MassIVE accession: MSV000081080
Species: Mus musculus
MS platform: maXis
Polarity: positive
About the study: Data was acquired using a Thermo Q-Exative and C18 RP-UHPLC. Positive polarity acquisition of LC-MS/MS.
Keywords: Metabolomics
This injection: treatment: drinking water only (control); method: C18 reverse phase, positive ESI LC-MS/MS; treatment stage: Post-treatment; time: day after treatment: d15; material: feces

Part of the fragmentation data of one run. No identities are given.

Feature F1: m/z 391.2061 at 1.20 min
97.0237 [12]
102.0588 [18]
116.0733 [28]
120.0788 [20]
122.0590 [13]
128.0691 [13]
132.0959 [19]
136.0782 [12]
141.0624 [12]
142.0879 [14]
144.0797 [57]
145.0826 [23]
149.0189 [17]
151.0856 [13]
164.1100 [26]
173.1192 [12]
174.1111 [17]
181.0874 [12]
185.1252 [15]
194.0875 [25]
196.1366 [13]
200.0645 [12]
207.0872 [12]
216.1208 [12]
221.0141 [13]
229.1510 [18]
230.1381 [100]
231.0771 [12]
231.1450 [28]
239.0276 [18]
239.1055 [12]
257.0371 [13]
307.1632 [34]
355.1824 [22]
356.1944 [13]
389.2538 [13]

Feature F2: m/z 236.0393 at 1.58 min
89.0390 [4]
116.0506 [26]
117.0539 [5]
118.0685 [4]
134.0593 [20]
135.0682 [6]
137.1063 [5]
144.0439 [36]
146.0620 [6]
148.0395 [6]
162.0556 [100]
163.0598 [13]
168.0152 [5]
174.0253 [5]
176.0403 [5]
176.9858 [5]
184.0075 [8]
190.0197 [5]
190.0523 [7]
193.9891 [6]
200.0029 [6]
202.0179 [17]
202.0747 [6]
206.0122 [12]
208.0265 [6]
208.0570 [6]
209.9452 [5]
210.0422 [10]
218.0101 [9]
219.9698 [12]
220.0285 [11]
221.0645 [5]
221.9826 [5]
224.0205 [10]
231.9671 [12]
234.0003 [8]

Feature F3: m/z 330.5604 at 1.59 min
116.0501 [3]
134.0596 [8]
144.0442 [10]
148.0398 [3]
162.0555 [100]
163.0575 [12]
172.0065 [2]
174.0225 [5]
184.0077 [7]
187.1439 [2]
190.0500 [5]
192.0317 [5]
200.0023 [6]
202.0172 [16]
206.0116 [9]
208.0280 [2]
208.0593 [4]
210.0432 [6]
215.9971 [2]
218.0119 [6]
220.0278 [15]
221.0294 [4]
224.0231 [9]
234.0046 [3]
236.0241 [5]
238.0384 [12]
246.0069 [20]
247.0100 [2]
252.0159 [2]
254.0340 [8]
256.0486 [6]
264.0173 [23]
265.0209 [4]
282.0279 [23]
283.0317 [3]
300.0388 [3]

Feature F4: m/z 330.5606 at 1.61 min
116.0493 [2]
134.0597 [4]
144.0436 [8]
162.0551 [100]
163.0581 [7]
174.0210 [4]
184.0075 [3]
190.0168 [2]
190.0504 [5]
192.0323 [5]
200.0002 [4]
202.0177 [12]
206.0136 [5]
208.0602 [4]
210.0452 [3]
218.0123 [4]
220.0275 [11]
224.0224 [7]
228.0541 [2]
236.0226 [5]
238.0393 [11]
246.0069 [15]
247.0116 [3]
252.0190 [4]
254.0328 [4]
256.0482 [7]
264.0178 [20]
265.0199 [3]
282.0281 [22]
283.0339 [3]
300.0398 [4]

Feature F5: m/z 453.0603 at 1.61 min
89.0336 [12]
110.0715 [24]
128.0725 [10]
130.0532 [11]
139.1015 [10]
162.0554 [52]
174.0493 [10]
188.0063 [11]
190.0489 [14]
200.0027 [10]
201.0027 [11]
202.0154 [20]
203.0286 [10]
208.0615 [17]
220.0267 [14]
224.0240 [15]
228.0202 [12]
230.0412 [16]
230.1716 [10]
231.0497 [12]
233.0943 [13]
238.0390 [12]
243.0783 [16]
244.0582 [13]
246.0118 [74]
251.1122 [11]
263.9003 [10]
264.0170 [66]
282.0285 [100]
283.0338 [15]
397.3120 [11]
405.0045 [11]
407.2588 [10]
411.0722 [16]
435.2671 [10]
453.0549 [19]

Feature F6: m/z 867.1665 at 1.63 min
246.0069 [3]
264.0170 [5]
282.0272 [9]
453.0605 [100]
454.0629 [21]
455.0655 [5]
457.0527 [2]
471.0711 [28]
472.0721 [9]

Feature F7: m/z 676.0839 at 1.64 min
162.0544 [9]
190.0520 [7]
208.0625 [4]
209.0660 [4]
237.9854 [4]
295.0985 [5]
314.1080 [4]
338.0505 [4]
353.0552 [8]
364.1393 [4]
377.0195 [6]
378.0312 [8]
379.0389 [14]
380.0438 [8]
381.0526 [8]
381.1463 [4]
382.0468 [5]
395.0382 [7]
396.0386 [17]
397.0506 [17]
398.0579 [5]
399.0635 [15]
400.0584 [13]
421.0274 [5]
423.0275 [34]
424.0290 [17]
425.0421 [16]
426.0461 [4]
441.0381 [8]
451.0211 [14]
453.0640 [4]
467.0414 [11]
468.0298 [4]
469.0309 [100]
470.0342 [31]
471.0327 [11]

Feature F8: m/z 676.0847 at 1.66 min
162.0529 [17]
190.0483 [4]
248.9762 [5]
295.0904 [5]
296.9738 [4]
351.0426 [4]
353.0545 [5]
364.0194 [5]
376.0358 [4]
377.0131 [6]
378.0279 [14]
379.0396 [10]
380.0451 [5]
381.0526 [13]
395.0274 [5]
396.0381 [20]
397.0475 [28]
398.0524 [10]
399.0621 [25]
400.0628 [15]
401.0495 [4]
405.0133 [6]
423.0266 [35]
424.0319 [11]
425.0407 [23]
426.0449 [7]
441.0403 [12]
442.0383 [8]
443.0569 [4]
451.0179 [16]
467.0364 [10]
468.0302 [5]
469.0315 [100]
470.0356 [29]
471.0367 [7]
473.0216 [6]

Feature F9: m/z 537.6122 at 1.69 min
116.0707 [2]
126.0579 [2]
144.0463 [2]
162.0552 [100]
163.0585 [12]
187.1458 [2]
190.0494 [34]
191.0541 [5]
202.0184 [3]
208.0605 [47]
209.0649 [9]
236.0385 [4]
238.0386 [2]
246.0079 [23]
247.0086 [5]
250.0013 [2]
256.0520 [2]
264.0183 [33]
265.0202 [4]
282.0276 [37]
283.0310 [6]
284.0255 [3]
300.0377 [5]
453.0601 [49]
454.0616 [14]
455.0634 [5]
471.0699 [16]
472.0790 [2]

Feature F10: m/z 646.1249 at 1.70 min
152.0727 [10]
156.0776 [10]
159.0772 [11]
162.0537 [19]
164.0805 [10]
190.0528 [17]
208.0640 [12]
209.0631 [11]
230.0427 [74]
230.0900 [19]
239.1148 [13]
246.0128 [10]
263.0483 [10]
282.0263 [11]
289.0485 [10]
339.1038 [12]
357.1211 [13]
359.1715 [10]
385.1213 [16]
393.0636 [14]
395.1048 [11]
400.2217 [11]
409.0724 [16]
411.0760 [38]
415.1084 [10]
437.0821 [63]
438.0809 [44]
438.9493 [15]
439.0727 [100]
440.0706 [26]
441.2013 [10]
453.0573 [14]
454.0672 [16]
457.0846 [12]
458.0867 [13]
644.0079 [16]

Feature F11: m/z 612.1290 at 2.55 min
230.0125 [31]
231.0147 [3]
248.0231 [47]
249.0263 [7]
266.0340 [66]
267.0373 [7]
284.0437 [6]
421.0699 [100]
422.0732 [25]
423.0717 [5]
439.0793 [20]
440.0831 [6]

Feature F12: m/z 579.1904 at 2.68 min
109.9964 [7]
122.0656 [9]
126.0556 [11]
130.0922 [7]
136.0736 [8]
153.0574 [8]
156.0130 [13]
157.0992 [8]
169.1347 [8]
176.0552 [8]
177.0529 [7]
187.0767 [9]
187.1046 [8]
192.0628 [9]
201.1226 [10]
215.1428 [8]
218.1451 [8]
221.0892 [8]
246.1306 [7]
280.0749 [8]
292.9042 [7]
293.0128 [100]
294.0165 [21]
295.0085 [18]
295.1649 [7]
307.1111 [9]
309.1305 [8]
309.1703 [7]
310.1255 [10]
311.1469 [18]
321.1181 [8]
348.1952 [7]
354.2044 [7]
355.1553 [8]
378.1945 [7]
427.0895 [8]

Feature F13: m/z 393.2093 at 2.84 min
104.0498 [9]
110.0701 [9]
116.0731 [7]
120.0804 [22]
121.0631 [10]
129.1050 [14]
130.0522 [8]
130.0675 [14]
136.0750 [25]
137.0574 [8]
140.0621 [10]
141.0623 [8]
147.0429 [8]
155.0798 [11]
157.0961 [9]
158.0159 [8]
174.0886 [8]
185.1672 [7]
187.1086 [9]
188.0729 [8]
188.1016 [8]
193.0220 [8]
207.1207 [10]
216.0890 [15]
216.1221 [7]
230.1293 [8]
231.1131 [8]
234.1145 [14]
239.0714 [8]
241.0844 [7]
255.1511 [7]
277.1317 [8]
300.1048 [9]
321.0675 [9]
391.1986 [7]
393.2083 [100]

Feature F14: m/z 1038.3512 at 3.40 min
91.0400 [7]
109.0280 [6]
117.0524 [6]
126.0554 [7]
127.0381 [17]
138.0544 [39]
139.0570 [6]
144.0667 [10]
145.0500 [6]
163.0607 [10]
168.0666 [15]
169.0458 [13]
186.0781 [20]
187.0585 [31]
187.0823 [8]
189.0733 [9]
204.0864 [100]
205.0700 [46]
206.0766 [6]
217.0712 [12]
235.0813 [31]
236.0822 [10]
263.1379 [14]
366.1347 [6]
397.1286 [6]
408.1481 [54]
409.1497 [8]
438.1631 [7]
585.2891 [9]
586.3010 [7]
621.3095 [14]
622.3189 [8]
661.3006 [7]
677.2689 [6]
804.2732 [6]
1038.3486 [7]

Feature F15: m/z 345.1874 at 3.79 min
105.0705 [2]
120.0804 [2]
131.0839 [2]
149.0928 [2]
207.0937 [3]
215.1246 [2]
228.0497 [3]
273.1674 [100]
274.1708 [12]
275.1720 [2]
345.1881 [56]

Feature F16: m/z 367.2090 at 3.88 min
81.0714 [17]
111.0833 [22]
112.0724 [22]
116.0708 [18]
128.0635 [26]
131.0868 [16]
132.0422 [23]
133.0995 [23]
135.0795 [30]
135.1164 [18]
137.0619 [20]
137.0654 [18]
139.0007 [24]
148.1164 [23]
153.0417 [21]
155.1205 [16]
159.1185 [17]
173.1326 [18]
185.1295 [18]
189.0900 [21]
193.0502 [16]
199.1490 [17]
203.1413 [18]
207.0874 [18]
213.1634 [17]
225.1272 [25]
249.0949 [23]
256.1239 [18]
257.1031 [15]
283.1559 [17]
288.1562 [21]
320.1832 [16]
320.8441 [16]
350.1673 [19]
365.2415 [18]
367.2080 [100]

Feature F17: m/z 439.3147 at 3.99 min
114.0903 [2]
117.0335 [4]
124.0396 [8]
145.0286 [31]
146.0310 [3]
149.0592 [4]
157.0992 [2]
177.0550 [100]
178.0582 [10]
204.1043 [2]
248.1280 [3]
265.1538 [12]
421.3045 [2]

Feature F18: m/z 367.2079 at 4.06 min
82.0498 [12]
83.0904 [15]
93.0752 [17]
96.0848 [12]
107.0494 [12]
107.0885 [13]
109.0649 [20]
113.0975 [11]
120.0778 [11]
121.0005 [11]
123.0815 [12]
126.0512 [11]
135.0817 [15]
138.0549 [14]
145.0979 [11]
146.0630 [15]
151.0473 [18]
157.1087 [11]
158.0659 [12]
161.1021 [18]
162.0598 [11]
176.0825 [16]
189.1341 [11]
201.1289 [14]
205.1010 [14]
233.0856 [15]
257.1811 [11]
264.0174 [12]
267.1166 [14]
271.1314 [11]
295.2094 [13]
305.0887 [15]
321.2072 [12]
349.2455 [32]
365.2849 [14]
367.2080 [100]

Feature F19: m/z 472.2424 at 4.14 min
110.0702 [5]
116.0694 [4]
120.0812 [3]
121.1001 [3]
123.0799 [3]
124.0745 [8]
137.0582 [2]
147.0420 [3]
157.0956 [3]
159.1153 [2]
165.1287 [2]
168.0656 [16]
173.1319 [4]
180.1018 [100]
181.1059 [12]
182.1040 [5]
183.1183 [3]
201.1251 [3]
211.0595 [3]
217.1205 [2]
245.0721 [2]
247.0829 [4]
281.1995 [2]
303.1696 [8]
315.1874 [3]
333.1725 [3]
347.1593 [21]
348.1592 [4]
351.1829 [6]
358.0618 [2]
367.1910 [3]
370.1973 [3]
387.2100 [3]
398.1483 [2]
433.1625 [3]
451.1655 [4]

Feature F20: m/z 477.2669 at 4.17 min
116.0715 [5]
120.0818 [7]
137.0599 [8]
145.1049 [4]
147.0428 [4]
147.1173 [3]
156.0768 [3]
162.0565 [5]
166.0822 [4]
171.0956 [4]
173.0975 [4]
173.1291 [4]
180.1023 [7]
187.1442 [7]
199.0927 [4]
227.0355 [4]
228.0525 [4]
229.0715 [5]
229.1621 [4]
230.0442 [5]
259.0312 [4]
272.0393 [4]
321.1572 [4]
333.1750 [7]
334.1821 [4]
343.1564 [4]
351.1862 [9]
352.1885 [6]
357.1586 [4]
369.1919 [7]
405.2451 [91]
406.2477 [20]
407.2521 [8]
434.2885 [4]
475.2719 [7]
477.2667 [100]

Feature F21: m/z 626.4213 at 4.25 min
86.0939 [11]
97.1021 [14]
116.0718 [16]
147.0436 [11]
166.0854 [11]
177.0528 [13]
185.1272 [14]
185.1658 [13]
186.1291 [14]
192.0703 [12]
214.1177 [13]
216.1347 [15]
217.1341 [11]
227.1740 [20]
263.1435 [13]
280.1776 [12]
298.2125 [39]
310.2137 [11]
317.1436 [12]
344.1701 [11]
357.0929 [11]
400.2627 [20]
466.2339 [43]
467.2381 [28]
468.2485 [22]
478.9867 [15]
482.2253 [13]
498.2459 [11]
513.3376 [11]
541.0142 [15]
592.3215 [11]
623.0322 [100]
624.0322 [54]
624.3307 [18]
624.3632 [13]
626.4212 [62]

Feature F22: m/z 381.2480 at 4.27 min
73.0310 [16]
82.0732 [15]
85.0663 [16]
103.0747 [32]
107.0488 [16]
113.0277 [14]
117.0900 [22]
119.0854 [24]
125.0888 [14]
131.0694 [100]
133.1035 [19]
135.0793 [20]
145.0278 [23]
159.0817 [19]
163.0812 [15]
171.0800 [14]
175.1118 [17]
176.9435 [14]
177.0565 [17]
185.1276 [18]
192.0951 [18]
195.1156 [15]
197.1341 [17]
199.0735 [20]
204.1341 [23]
213.1304 [33]
215.1429 [14]
222.0409 [20]
246.1968 [21]
272.0716 [14]
282.1280 [16]
301.1606 [17]
308.2295 [17]
361.2828 [14]
379.2018 [17]
379.2474 [17]

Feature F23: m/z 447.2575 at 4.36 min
95.0862 [3]
97.1007 [3]
107.0853 [3]
109.0989 [3]
110.0685 [3]
120.0791 [4]
123.0808 [5]
130.0866 [3]
134.0283 [4]
135.1175 [3]
136.0619 [6]
137.0610 [4]
145.1016 [3]
157.1017 [4]
161.1299 [3]
177.0530 [4]
179.1078 [3]
183.0915 [4]
185.1338 [3]
213.1615 [5]
223.0761 [3]
223.1308 [5]
226.0821 [4]
226.1457 [3]
229.0811 [3]
253.1879 [3]
255.1690 [3]
275.2069 [3]
285.1863 [3]
297.2182 [3]
317.1919 [4]
333.1754 [3]
375.2345 [100]
376.2380 [20]
445.2563 [4]
447.2560 [73]

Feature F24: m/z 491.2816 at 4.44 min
93.0682 [3]
116.0691 [5]
120.0811 [3]
128.0681 [3]
133.0998 [3]
145.1007 [4]
149.0975 [4]
151.0742 [3]
173.1304 [3]
180.1020 [3]
183.1851 [3]
205.0869 [7]
219.1408 [3]
222.1181 [3]
233.1651 [3]
255.1695 [5]
265.1502 [3]
274.1449 [3]
275.2015 [4]
284.2330 [4]
287.1563 [3]
297.1802 [4]
329.1014 [3]
333.1729 [3]
351.1842 [3]
361.2236 [4]
369.1443 [3]
369.1923 [3]
389.2442 [4]
407.2531 [3]
412.2814 [3]
419.2604 [90]
420.2632 [19]
421.2690 [4]
433.2787 [3]
491.2813 [100]

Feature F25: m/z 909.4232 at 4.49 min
101.0737 [3]
119.0895 [2]
120.0795 [3]
133.0860 [4]
137.0621 [3]
177.0523 [5]
205.0469 [3]
207.0661 [3]
220.1316 [2]
221.0576 [2]
229.1172 [4]
263.1306 [3]
268.1740 [4]
269.1776 [3]
311.2176 [3]
315.1310 [3]
340.2325 [2]
397.1378 [3]
439.1830 [2]
455.1230 [2]
457.2715 [3]
506.2273 [3]
515.2783 [3]
520.1797 [2]
535.1826 [2]
549.2797 [2]
550.1497 [2]
554.2364 [3]
575.2594 [3]
593.3227 [3]
607.2742 [5]
643.2640 [5]
644.2522 [6]
905.3901 [3]
907.4127 [2]
909.4241 [100]

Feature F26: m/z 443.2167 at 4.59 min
99.0784 [9]
122.0364 [9]
122.0569 [8]
125.0945 [10]
137.0594 [100]
138.0655 [9]
138.0901 [24]
145.0247 [13]
145.1011 [12]
151.1106 [8]
162.0687 [10]
173.1296 [8]
177.0540 [20]
179.0719 [11]
184.1220 [9]
193.1245 [9]
217.0522 [15]
225.1624 [9]
250.1410 [25]
251.1760 [8]
252.1795 [9]
253.1420 [11]
253.1989 [10]
254.1220 [9]
256.1465 [7]
257.0939 [7]
267.1688 [17]
268.1715 [8]
297.1864 [10]
325.1091 [10]
326.2184 [9]
353.1167 [8]
363.1841 [14]
379.1812 [8]
424.1710 [10]
441.2448 [14]

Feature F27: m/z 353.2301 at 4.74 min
95.0860 [11]
105.0695 [23]
107.0956 [13]
111.0812 [10]
121.0634 [18]
133.0653 [11]
133.0997 [12]
143.0851 [16]
147.1183 [30]
149.1384 [12]
152.0312 [10]
157.1005 [23]
159.1138 [25]
169.1026 [12]
171.1142 [20]
172.0775 [11]
177.0495 [11]
177.0927 [14]
179.1187 [10]
183.1166 [21]
185.1322 [18]
195.1032 [16]
199.1475 [12]
203.1046 [16]
211.1492 [12]
213.1646 [18]
229.0751 [11]
236.0966 [11]
260.1516 [12]
260.1996 [11]
265.0983 [12]
270.1142 [18]
290.2194 [11]
310.1384 [12]
351.2130 [27]
353.2299 [100]

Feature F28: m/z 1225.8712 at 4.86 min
189.1632 [2]
255.2087 [3]
319.2407 [2]
337.2507 [5]
343.2653 [3]
355.2628 [79]
356.2669 [25]
357.2700 [4]
373.2735 [100]
374.2762 [30]
375.2772 [6]
391.2840 [18]
392.2867 [8]
409.2952 [3]
410.2964 [2]
431.2788 [2]
817.5878 [5]
818.5768 [3]

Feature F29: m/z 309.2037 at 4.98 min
81.0320 [14]
83.0542 [17]
95.0879 [17]
98.0349 [18]
98.9741 [13]
103.0519 [21]
107.0881 [40]
109.0249 [14]
109.1017 [13]
123.0451 [13]
123.0760 [13]
129.0689 [21]
131.0061 [19]
133.1013 [14]
141.0544 [14]
142.0881 [14]
150.0425 [14]
150.9815 [14]
151.1111 [30]
155.1017 [13]
182.0923 [14]
187.1120 [13]
189.1229 [13]
195.1122 [13]
207.0188 [15]
225.1535 [14]
231.0892 [13]
237.1302 [14]
245.0848 [14]
250.1881 [13]
260.2125 [13]
261.1465 [14]
280.1051 [17]
285.1382 [13]
291.2024 [17]
309.2023 [100]

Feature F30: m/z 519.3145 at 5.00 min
259.1805 [1]
260.1839 [2]
389.2493 [1]
447.2935 [63]
448.2961 [16]
449.2980 [3]
519.3143 [100]
